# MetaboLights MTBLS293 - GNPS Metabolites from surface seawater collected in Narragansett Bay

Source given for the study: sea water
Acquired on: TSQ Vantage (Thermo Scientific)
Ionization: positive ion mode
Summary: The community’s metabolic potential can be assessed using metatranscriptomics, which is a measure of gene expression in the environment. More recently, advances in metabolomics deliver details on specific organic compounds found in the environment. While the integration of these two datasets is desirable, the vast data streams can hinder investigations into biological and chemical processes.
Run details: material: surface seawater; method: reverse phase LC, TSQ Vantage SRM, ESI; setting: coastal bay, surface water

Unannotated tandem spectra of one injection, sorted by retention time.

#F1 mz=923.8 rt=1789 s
319.3, 15 / 321.3, 6 / 326.4, 3 / 341.2, 3 / 355.2, 7 / 415.1, 2 / 519.2, 2 / 541.4, 2 / 609.8, 2 / 625.4, 10 / 627.6, 14 / 634.6, 3 / 639.5, 60 / 640.4, 5 / 641.4, 100 / 651.9, 4 / 667.5, 3 / 679.0, 3 / 787.6, 3 / 788.3, 6 / 802.8, 3 / 808.9, 4 / 851.5, 5 / 864.5, 12 / 906.6, 3 / 924.1, 26

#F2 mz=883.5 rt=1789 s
493.4, 4 / 494.1, 2 / 627.6, 3 / 631.3, 42 / 655.3, 100 / 656.2, 8 / 721.6, 8 / 883.6, 2

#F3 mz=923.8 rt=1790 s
319.2, 8 / 320.3, 21 / 321.2, 13 / 322.4, 4 / 355.2, 3 / 358.2, 7 / 371.0, 5 / 385.1, 4 / 428.0, 12 / 430.1, 2 / 446.2, 15 / 472.3, 3 / 522.2, 3 / 614.6, 14 / 616.7, 5 / 626.4, 3 / 628.7, 7 / 639.7, 38 / 640.5, 100 / 641.6, 47 / 642.6, 100 / 650.1, 4 / 654.4, 4 / 684.9, 3 / 788.9, 5 / 835.2, 3 / 856.7, 11 / 863.6, 4 / 865.3, 11 / 865.8, 8 / 867.9, 2 / 869.1, 5 / 878.7, 4 / 879.4, 7 / 880.8, 3

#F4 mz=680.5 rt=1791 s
197.2, 29 / 287.4, 27 / 291.5, 18 / 311.1, 25 / 331.4, 34 / 342.3, 36 / 361.2, 36 / 384.6, 27 / 393.5, 61 / 455.4, 20 / 477.2, 43 / 485.2, 32 / 501.4, 31 / 508.3, 27 / 524.1, 39 / 545.1, 19 / 555.2, 19 / 561.0, 32 / 565.9, 20 / 588.8, 18 / 591.3, 30 / 592.5, 26 / 593.3, 59 / 604.7, 34 / 610.5, 37 / 613.1, 22 / 620.4, 52 / 621.4, 26 / 627.6, 25 / 634.7, 23 / 635.5, 27 / 645.8, 19 / 646.3, 50 / 663.9, 64 / 666.3, 41 / 680.6, 100

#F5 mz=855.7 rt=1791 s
291.4, 3 / 321.1, 6 / 448.0, 4 / 531.3, 7 / 549.9, 12 / 551.6, 10 / 552.7, 2 / 573.3, 11 / 573.8, 15 / 574.6, 5 / 577.5, 35 / 578.7, 12 / 583.9, 6 / 599.4, 100 / 600.5, 9 / 656.3, 4 / 680.0, 3 / 686.0, 5 / 701.2, 4 / 712.8, 5 / 719.7, 5 / 720.8, 12 / 726.4, 4 / 744.4, 3 / 782.1, 8 / 786.5, 6 / 787.9, 3 / 788.8, 4 / 796.6, 10 / 812.6, 4 / 813.5, 2 / 838.7, 5 / 839.3, 5

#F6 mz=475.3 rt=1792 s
308.4, 1 / 362.3, 1 / 365.4, 1 / 392.2, 1 / 414.4, 1 / 415.4, 1 / 417.4, 1 / 418.4, 1 / 419.3, 1 / 431.2, 1 / 432.0, 3 / 433.2, 1 / 457.3, 11 / 458.4, 2 / 475.3, 100

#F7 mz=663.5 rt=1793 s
294.1, 2 / 495.2, 4 / 527.0, 2 / 551.3, 21 / 552.3, 36 / 596.6, 2 / 603.6, 2 / 604.4, 3 / 607.2, 36 / 608.2, 100 / 646.2, 2 / 647.1, 3 / 663.7, 3

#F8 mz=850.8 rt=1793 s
252.0, 3 / 268.0, 8 / 327.2, 3 / 363.1, 2 / 397.9, 3 / 446.1, 8 / 480.2, 3 / 537.2, 4 / 541.2, 2 / 551.7, 9 / 552.5, 3 / 577.6, 33 / 578.5, 50 / 580.4, 2 / 601.5, 5 / 605.2, 5 / 640.6, 5 / 653.4, 4 / 671.2, 5 / 682.8, 3 / 684.0, 4 / 689.4, 4 / 699.3, 2 / 709.5, 3 / 715.6, 3 / 720.3, 4 / 721.0, 6 / 731.3, 22 / 735.9, 3 / 767.6, 4 / 769.9, 3 / 783.5, 9 / 791.6, 100 / 794.0, 7 / 808.2, 4 / 815.7, 9

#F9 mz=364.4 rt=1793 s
107.0, 4 / 121.1, 8 / 125.1, 3 / 135.0, 8 / 142.2, 3 / 145.0, 2 / 149.0, 11 / 151.2, 3 / 154.0, 2 / 163.1, 4 / 168.2, 3 / 177.2, 2 / 182.2, 6 / 191.2, 3 / 196.1, 17 / 198.3, 2 / 210.1, 10 / 223.9, 5 / 224.5, 5 / 226.9, 2 / 228.0, 4 / 238.3, 7 / 247.2, 30 / 252.1, 5 / 265.2, 20 / 266.3, 5 / 280.3, 15 / 281.4, 3 / 282.2, 100 / 294.2, 14 / 308.2, 10 / 322.2, 4 / 323.4, 2 / 346.4, 3 / 347.1, 3 / 364.3, 50

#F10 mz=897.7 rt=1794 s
319.3, 2 / 613.6, 2 / 614.4, 2 / 638.9, 1 / 639.6, 2 / 640.5, 6 / 641.5, 1 / 837.4, 1 / 897.6, 100

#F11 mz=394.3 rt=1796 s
136.0, 3 / 137.2, 3 / 156.3, 1 / 170.9, 3 / 187.2, 1 / 194.1, 1 / 211.1, 1 / 216.2, 3 / 216.9, 3 / 230.3, 1 / 244.2, 1 / 258.8, 8 / 264.2, 1 / 266.1, 2 / 269.1, 1 / 281.2, 17 / 282.2, 26 / 288.2, 1 / 295.3, 3 / 298.1, 5 / 300.2, 2 / 302.3, 2 / 306.2, 1 / 310.5, 1 / 312.1, 7 / 313.1, 1 / 314.2, 3 / 336.2, 1 / 336.9, 2 / 348.2, 2 / 353.0, 1 / 365.0, 2 / 376.2, 11 / 376.9, 3 / 380.1, 1 / 394.3, 100

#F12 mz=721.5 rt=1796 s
249.2, 12 / 276.3, 4 / 437.6, 4 / 448.4, 6 / 448.9, 6 / 463.6, 7 / 469.4, 6 / 484.8, 6 / 513.3, 3 / 519.3, 5 / 533.2, 3 / 549.3, 3 / 553.4, 3 / 559.1, 6 / 567.2, 12 / 584.9, 14 / 601.3, 10 / 616.5, 3 / 619.4, 5 / 623.4, 6 / 639.5, 5 / 652.7, 5 / 653.4, 4 / 661.0, 9 / 661.6, 100 / 677.4, 6 / 684.8, 9 / 685.3, 3 / 686.3, 4 / 691.5, 2 / 703.1, 25 / 704.2, 6 / 721.6, 11

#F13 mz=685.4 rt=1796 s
285.2, 9 / 319.0, 29 / 373.1, 22 / 375.2, 43 / 391.0, 15 / 393.3, 30 / 403.2, 18 / 428.3, 11 / 459.2, 12 / 461.3, 26 / 505.1, 18 / 515.4, 9 / 525.1, 9 / 529.2, 10 / 550.5, 23 / 551.3, 14 / 556.8, 46 / 557.4, 68 / 561.5, 16 / 565.2, 10 / 603.5, 14 / 604.8, 16 / 609.5, 13 / 612.2, 15 / 618.9, 19 / 627.3, 100 / 629.3, 39 / 641.4, 26 / 643.5, 21 / 655.8, 19 / 659.7, 20 / 660.2, 14 / 668.2, 10 / 668.8, 73 / 669.5, 65 / 670.7, 31

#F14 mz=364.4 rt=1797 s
121.0, 3 / 128.0, 3 / 135.0, 7 / 149.0, 11 / 151.1, 3 / 163.1, 9 / 165.0, 4 / 167.0, 3 / 168.2, 5 / 177.3, 5 / 182.1, 10 / 191.2, 4 / 196.1, 20 / 210.1, 23 / 212.2, 3 / 224.1, 13 / 225.2, 5 / 238.3, 15 / 247.2, 43 / 248.2, 7 / 252.3, 12 / 253.1, 3 / 265.3, 11 / 266.2, 12 / 280.2, 16 / 281.1, 4 / 282.3, 100 / 283.2, 24 / 284.3, 6 / 294.2, 17 / 295.4, 8 / 308.3, 10 / 309.4, 8 / 322.2, 8 / 347.2, 4 / 364.3, 37

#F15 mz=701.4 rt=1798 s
273.3, 3 / 314.8, 3 / 328.3, 2 / 393.5, 6 / 413.0, 2 / 417.1, 2 / 418.6, 2 / 428.6, 6 / 438.8, 4 / 464.3, 2 / 469.6, 3 / 478.4, 2 / 482.0, 3 / 503.6, 4 / 529.5, 2 / 533.1, 5 / 551.3, 2 / 561.6, 4 / 564.2, 6 / 565.8, 5 / 571.2, 13 / 582.4, 3 / 588.4, 3 / 591.4, 3 / 617.4, 5 / 619.2, 5 / 621.4, 2 / 633.4, 2 / 641.3, 2 / 643.6, 8 / 655.4, 3 / 657.4, 10 / 665.0, 2 / 667.3, 3 / 683.5, 19 / 701.5, 100

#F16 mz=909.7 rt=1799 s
363.1, 1 / 419.1, 1 / 439.3, 1 / 495.3, 1 / 507.2, 1 / 549.1, 1 / 607.6, 1 / 613.5, 5 / 621.4, 1 / 625.4, 3 / 626.5, 1 / 627.7, 1 / 653.5, 1 / 655.3, 16 / 657.4, 18 / 669.4, 1 / 699.8, 1 / 705.2, 1 / 729.6, 1 / 731.3, 1 / 741.4, 1 / 747.5, 4 / 772.6, 1 / 789.4, 2 / 793.8, 1 / 809.7, 1 / 811.0, 1 / 849.5, 5 / 870.9, 1 / 881.5, 1 / 891.4, 1 / 892.0, 1 / 894.0, 1 / 909.6, 100

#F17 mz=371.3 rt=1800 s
111.0, 12 / 129.0, 52 / 147.0, 62 / 235.0, 5 / 240.5, 10 / 241.1, 17 / 254.9, 3 / 258.1, 3 / 259.0, 100 / 303.0, 2 / 313.5, 2 / 328.1, 3 / 328.9, 3 / 330.3, 2 / 353.5, 5 / 354.5, 4 / 371.2, 14

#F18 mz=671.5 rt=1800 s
249.3, 7 / 276.3, 3 / 286.9, 3 / 301.5, 7 / 319.3, 81 / 321.2, 7 / 333.3, 8 / 375.3, 100 / 393.0, 7 / 398.8, 3 / 425.2, 6 / 473.0, 5 / 481.3, 3 / 495.4, 4 / 500.7, 3 / 515.6, 3 / 521.3, 2 / 544.9, 2 / 553.0, 6 / 558.6, 3 / 577.8, 5 / 589.4, 7 / 603.2, 4 / 604.6, 4 / 615.4, 8 / 622.3, 3 / 625.1, 6 / 626.6, 3 / 629.5, 6 / 635.9, 13 / 643.6, 4 / 647.0, 5 / 653.2, 17 / 653.7, 9 / 654.5, 4 / 671.5, 41

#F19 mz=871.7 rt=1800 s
319.1, 1 / 320.5, 3 / 321.2, 1 / 549.1, 1 / 573.6, 1 / 574.6, 2 / 599.1, 2 / 613.5, 4 / 614.4, 6 / 615.5, 5 / 703.2, 1 / 710.3, 1 / 753.6, 1 / 755.3, 1 / 802.9, 1 / 803.7, 1 / 811.7, 1 / 826.3, 1 / 827.6, 2 / 853.3, 2 / 871.6, 100

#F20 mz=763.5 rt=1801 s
393.4, 74 / 415.1, 5 / 426.4, 4 / 446.9, 4 / 452.3, 6 / 475.4, 4 / 507.7, 4 / 508.8, 12 / 520.3, 9 / 525.4, 6 / 539.4, 5 / 590.4, 8 / 600.3, 4 / 604.1, 5 / 605.3, 3 / 619.4, 6 / 620.8, 5 / 626.8, 13 / 635.6, 3 / 637.6, 4 / 643.6, 11 / 648.4, 13 / 662.4, 11 / 664.3, 8 / 681.8, 4 / 684.6, 12 / 691.3, 12 / 694.7, 12 / 703.3, 100 / 704.0, 5 / 709.6, 4 / 721.3, 8 / 744.9, 4 / 745.5, 9 / 748.0, 7 / 763.2, 13

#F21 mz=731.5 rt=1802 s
221.0, 5 / 263.0, 10 / 366.5, 7 / 420.9, 5 / 431.1, 11 / 433.7, 20 / 435.0, 15 / 475.2, 7 / 502.4, 18 / 544.2, 7 / 545.4, 14 / 562.7, 19 / 573.6, 22 / 592.5, 5 / 601.5, 14 / 603.4, 9 / 614.9, 19 / 615.4, 11 / 645.5, 13 / 649.1, 10 / 649.6, 6 / 657.4, 15 / 658.9, 7 / 660.6, 16 / 662.5, 7 / 663.4, 100 / 671.5, 45 / 673.7, 5 / 684.8, 12 / 687.1, 6 / 693.2, 20 / 694.6, 8 / 695.8, 5 / 699.4, 7 / 713.5, 32 / 731.7, 54

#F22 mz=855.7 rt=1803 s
329.3, 1 / 445.6, 1 / 503.8, 2 / 521.3, 1 / 542.1, 2 / 557.1, 1 / 569.5, 1 / 571.3, 1 / 572.7, 1 / 573.3, 1 / 577.4, 1 / 587.4, 1 / 591.7, 3 / 599.5, 13 / 685.0, 1 / 685.5, 1 / 718.4, 2 / 719.5, 3 / 736.0, 1 / 739.5, 1 / 743.4, 1 / 768.3, 2 / 770.7, 2 / 773.4, 1 / 787.4, 2 / 795.5, 1 / 802.2, 1 / 809.7, 1 / 812.4, 1 / 817.3, 1 / 819.2, 2 / 855.8, 100

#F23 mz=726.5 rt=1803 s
233.1, 5 / 271.4, 11 / 327.8, 8 / 360.1, 5 / 364.9, 8 / 391.1, 4 / 431.1, 34 / 432.2, 4 / 438.8, 17 / 445.4, 4 / 446.7, 6 / 470.5, 24 / 473.1, 11 / 504.3, 12 / 523.0, 9 / 600.5, 5 / 608.9, 5 / 610.6, 19 / 621.4, 5 / 644.6, 6 / 646.5, 7 / 657.7, 12 / 658.7, 4 / 666.5, 38 / 668.6, 19 / 679.7, 10 / 680.2, 25 / 681.7, 8 / 682.9, 6 / 683.4, 9 / 690.2, 11 / 697.6, 6 / 698.6, 7 / 707.6, 7 / 708.7, 21 / 726.6, 100

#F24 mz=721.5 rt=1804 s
244.3, 11 / 358.4, 4 / 364.3, 4 / 387.2, 15 / 417.2, 6 / 423.3, 18 / 434.8, 23 / 437.0, 18 / 438.3, 14 / 444.6, 6 / 449.7, 11 / 451.1, 7 / 467.4, 9 / 468.3, 30 / 485.4, 27 / 507.7, 33 / 518.3, 24 / 568.5, 6 / 587.2, 16 / 590.2, 26 / 594.3, 27 / 601.3, 12 / 616.5, 25 / 621.4, 7 / 636.9, 4 / 640.3, 12 / 645.0, 5 / 661.4, 69 / 662.6, 100 / 663.2, 59 / 664.6, 15 / 665.4, 10 / 672.5, 6 / 686.3, 12 / 693.5, 6 / 704.5, 10

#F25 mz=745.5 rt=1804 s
469.2, 69 / 489.3, 6 / 491.3, 14 / 495.6, 5 / 517.2, 100 / 555.5, 2 / 597.4, 3 / 625.4, 4 / 676.3, 2 / 685.3, 17 / 687.4, 7 / 714.3, 3 / 745.6, 4

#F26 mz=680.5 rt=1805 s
260.0, 5 / 280.3, 4 / 371.4, 3 / 388.9, 5 / 395.2, 6 / 411.1, 5 / 452.1, 2 / 492.5, 6 / 513.5, 2 / 540.4, 2 / 547.6, 6 / 559.6, 4 / 568.4, 2 / 575.3, 4 / 579.3, 2 / 598.7, 4 / 605.3, 2 / 608.0, 2 / 611.6, 2 / 619.4, 7 / 620.3, 5 / 621.2, 15 / 633.9, 2 / 634.9, 5 / 642.8, 2 / 643.4, 6 / 643.9, 3 / 661.1, 6 / 661.6, 4 / 662.5, 18 / 663.4, 100 / 680.6, 4

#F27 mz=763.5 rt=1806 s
355.0, 21 / 393.2, 81 / 393.8, 14 / 394.4, 53 / 401.1, 22 / 424.2, 18 / 462.1, 62 / 491.9, 32 / 501.3, 10 / 519.3, 18 / 527.2, 11 / 533.6, 3 / 541.5, 5 / 584.6, 15 / 588.9, 17 / 602.1, 10 / 603.2, 17 / 629.0, 43 / 633.2, 16 / 648.8, 24 / 652.3, 13 / 653.7, 16 / 656.2, 15 / 657.6, 12 / 658.2, 14 / 660.5, 18 / 696.6, 24 / 704.1, 100 / 704.8, 48 / 706.5, 5 / 709.3, 38 / 720.6, 6 / 729.7, 9 / 738.7, 50 / 747.2, 33 / 763.6, 28

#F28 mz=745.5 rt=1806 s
308.3, 2 / 469.3, 49 / 470.2, 32 / 474.5, 2 / 489.2, 2 / 489.8, 3 / 490.5, 2 / 517.3, 100 / 518.2, 64 / 558.4, 5 / 561.0, 2 / 588.5, 2 / 663.4, 6 / 686.4, 3 / 727.9, 3

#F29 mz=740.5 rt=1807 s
241.2, 21 / 259.5, 17 / 285.3, 78 / 298.3, 16 / 307.8, 21 / 333.4, 8 / 343.3, 6 / 404.2, 22 / 413.4, 44 / 415.2, 9 / 435.2, 35 / 467.4, 8 / 484.5, 49 / 495.6, 10 / 499.9, 11 / 543.5, 17 / 554.7, 9 / 555.3, 29 / 561.4, 100 / 580.5, 10 / 603.9, 31 / 620.3, 27 / 656.5, 8 / 657.1, 19 / 658.6, 9 / 669.5, 6 / 672.6, 86 / 680.5, 12 / 682.5, 6 / 691.2, 26 / 694.2, 15 / 696.9, 6 / 705.4, 21 / 721.5, 15 / 722.5, 43 / 723.6, 24

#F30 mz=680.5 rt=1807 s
269.2, 13 / 282.1, 8 / 285.2, 14 / 298.3, 10 / 312.4, 14 / 325.0, 7 / 347.3, 7 / 351.1, 17 / 415.4, 12 / 428.4, 29 / 446.5, 66 / 447.2, 7 / 448.8, 12 / 454.2, 63 / 472.3, 52 / 499.9, 15 / 515.1, 9 / 529.3, 7 / 540.3, 10 / 542.5, 13 / 550.7, 8 / 553.6, 6 / 554.2, 18 / 562.3, 7 / 564.6, 16 / 571.3, 12 / 600.2, 34 / 608.3, 21 / 613.8, 7 / 614.7, 31 / 621.5, 8 / 622.5, 9 / 645.7, 7 / 663.4, 19 / 664.4, 42 / 665.4, 100

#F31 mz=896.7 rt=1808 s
319.2, 14 / 359.1, 1 / 597.6, 1 / 611.6, 1 / 613.6, 12 / 639.4, 26 / 649.2, 1 / 672.7, 1 / 759.9, 2 / 760.6, 2 / 767.8, 1 / 770.1, 1 / 780.6, 1 / 828.4, 1 / 836.4, 1 / 850.7, 1 / 896.8, 100

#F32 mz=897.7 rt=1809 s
319.2, 16 / 321.2, 16 / 487.6, 2 / 489.6, 2 / 599.5, 10 / 613.4, 24 / 614.4, 8 / 615.5, 35 / 616.6, 2 / 639.8, 2 / 641.5, 100 / 642.4, 12 / 686.8, 3 / 761.8, 3 / 788.6, 3 / 838.4, 2

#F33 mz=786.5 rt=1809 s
311.1, 13 / 319.3, 12 / 341.3, 17 / 373.3, 7 / 389.3, 6 / 414.9, 15 / 416.1, 8 / 489.4, 20 / 490.5, 26 / 514.8, 35 / 529.2, 28 / 567.0, 15 / 582.8, 19 / 589.3, 10 / 592.9, 7 / 593.6, 26 / 599.8, 9 / 602.9, 10 / 614.5, 7 / 641.5, 18 / 649.1, 8 / 650.6, 20 / 655.3, 10 / 660.2, 6 / 663.4, 63 / 668.4, 23 / 678.3, 9 / 680.6, 10 / 702.0, 26 / 702.6, 18 / 704.9, 7 / 718.5, 30 / 740.8, 13 / 751.0, 15 / 768.6, 34 / 786.4, 100

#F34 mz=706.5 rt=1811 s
229.0, 4 / 274.2, 9 / 371.4, 3 / 380.1, 7 / 382.0, 5 / 397.1, 3 / 405.7, 20 / 408.1, 5 / 434.1, 6 / 448.9, 5 / 456.4, 3 / 457.8, 5 / 472.9, 4 / 473.5, 5 / 521.3, 11 / 533.0, 10 / 549.4, 4 / 580.0, 6 / 580.5, 6 / 586.6, 6 / 587.4, 4 / 590.3, 10 / 592.7, 5 / 603.4, 7 / 607.2, 7 / 638.8, 5 / 646.6, 42 / 647.4, 13 / 648.7, 6 / 662.2, 9 / 662.8, 17 / 663.4, 100 / 670.4, 26 / 678.5, 5 / 688.4, 45 / 706.9, 35

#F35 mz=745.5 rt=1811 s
242.0, 2 / 469.3, 23 / 470.2, 37 / 471.3, 8 / 490.3, 6 / 493.2, 2 / 505.4, 2 / 517.2, 42 / 518.3, 100 / 519.2, 63 / 521.7, 5 / 580.3, 2 / 611.4, 3 / 627.4, 7 / 629.5, 2 / 631.4, 2 / 634.5, 2 / 635.2, 3 / 663.4, 5 / 678.3, 4 / 687.5, 5 / 728.3, 3

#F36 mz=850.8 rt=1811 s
295.9, 1 / 342.4, 1 / 344.3, 1 / 429.4, 1 / 480.3, 1 / 503.2, 1 / 518.4, 3 / 551.5, 4 / 576.9, 2 / 577.5, 22 / 594.5, 1 / 621.0, 1 / 645.7, 1 / 646.8, 2 / 676.4, 1 / 682.6, 1 / 690.7, 2 / 714.5, 4 / 730.5, 7 / 734.5, 2 / 737.5, 3 / 745.7, 7 / 781.6, 1 / 783.0, 2 / 789.3, 2 / 790.5, 23 / 794.1, 2 / 804.1, 1 / 805.2, 1 / 806.6, 2 / 822.7, 2 / 828.0, 1 / 832.6, 3 / 850.4, 100

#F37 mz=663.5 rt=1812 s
485.4, 3 / 496.4, 3 / 497.3, 6 / 551.2, 9 / 552.2, 31 / 553.3, 24 / 596.7, 2 / 605.4, 8 / 606.3, 3 / 607.1, 19 / 608.3, 100 / 609.3, 100 / 646.9, 3

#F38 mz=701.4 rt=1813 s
222.1, 3 / 223.0, 5 / 255.8, 2 / 268.0, 2 / 311.1, 1 / 324.9, 3 / 383.9, 11 / 408.3, 5 / 420.2, 3 / 429.3, 3 / 431.0, 31 / 445.2, 4 / 452.4, 2 / 499.0, 28 / 510.7, 2 / 530.5, 2 / 547.3, 5 / 557.5, 9 / 565.4, 4 / 566.6, 42 / 570.2, 3 / 573.0, 11 / 575.5, 3 / 599.4, 9 / 616.5, 5 / 618.8, 5 / 620.7, 30 / 634.6, 29 / 640.5, 1 / 642.2, 6 / 657.3, 12 / 675.3, 2 / 684.5, 24 / 685.6, 13 / 701.6, 100

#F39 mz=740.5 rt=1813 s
259.2, 6 / 273.2, 13 / 284.4, 22 / 285.3, 26 / 286.3, 14 / 334.2, 32 / 382.2, 13 / 430.0, 16 / 441.4, 17 / 457.3, 38 / 479.1, 20 / 485.4, 36 / 487.2, 29 / 498.8, 10 / 513.5, 12 / 525.1, 17 / 528.7, 6 / 533.5, 12 / 544.7, 7 / 557.9, 11 / 562.2, 100 / 563.5, 12 / 575.3, 37 / 620.8, 19 / 621.5, 14 / 628.6, 10 / 637.6, 9 / 639.4, 13 / 641.5, 8 / 673.4, 25 / 681.4, 24 / 698.4, 6 / 702.4, 15 / 705.7, 15 / 712.0, 12 / 723.3, 9

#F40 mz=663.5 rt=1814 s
495.2, 2 / 496.2, 4 / 551.2, 20 / 552.2, 36 / 607.2, 40 / 608.1, 100 / 608.6, 6
